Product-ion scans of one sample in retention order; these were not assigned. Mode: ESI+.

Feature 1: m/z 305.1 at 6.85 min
126.9(31) 231.1(100) 249.0(5) 269.1(5) 286.6(5) 287.2(52)

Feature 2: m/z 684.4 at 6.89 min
269.1(4) 325.2(5) 341.2(11) 355.2(20) 358.9(51) 429.3(100)

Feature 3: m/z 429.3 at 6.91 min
341.1(20) 343.2(3) 358.4(24) 359.1(100)

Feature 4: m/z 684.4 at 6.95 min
269.1(4) 325.2(5) 341.2(11) 355.3(22) 358.9(51) 429.2(100)

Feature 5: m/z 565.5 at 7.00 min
427.3(34) 475.4(5) 481.4(4) 499.4(8) 511.4(32) 529.3(67) 547.4(100)

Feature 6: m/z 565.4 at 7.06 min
427.3(12) 445.3(8) 457.3(9) 469.4(5) 481.4(7) 499.4(20) 511.4(16) 529.3(30) 547.5(100)

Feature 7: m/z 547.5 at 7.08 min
409.3(7) 427.4(33) 451.4(12) 457.3(42) 469.4(49) 481.3(41) 493.4(11) 499.4(92) 511.4(46) 529.4(100)

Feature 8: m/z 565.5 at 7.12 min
409.4(6) 427.3(39) 445.4(6) 457.3(5) 475.4(3) 481.4(10) 499.3(23) 511.4(41) 529.4(68) 547.4(100)

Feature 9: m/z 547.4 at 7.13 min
409.2(8) 427.4(61) 457.4(13) 469.4(14) 481.3(41) 499.4(63) 511.3(50) 529.4(100)

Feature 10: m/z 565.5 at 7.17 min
409.3(4) 427.3(31) 445.3(7) 457.4(6) 469.4(4) 481.4(9) 499.3(25) 511.4(30) 529.3(53) 547.4(100)

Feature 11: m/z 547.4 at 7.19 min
409.3(5) 427.3(27) 451.4(19) 457.2(50) 469.4(59) 481.4(50) 493.4(16) 499.3(100) 511.3(52) 529.3(100)

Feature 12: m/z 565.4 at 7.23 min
427.3(4) 445.4(11) 457.3(13) 469.3(8) 481.4(8) 499.4(22) 511.4(10) 529.4(24) 547.4(100)

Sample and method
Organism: Cudrania tricuspidata
Acquired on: LCQ Fleet
Preparation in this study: Fruit extract; LC-MS/MS on LCQ Fleet ion trap, 25 min run, mass range 50-1500.
Method: LCQ Fleet ion trap, MS/MS, 25 min, m/z 50-1500
Material: fruit extract
Data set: Cudrania fruits extract
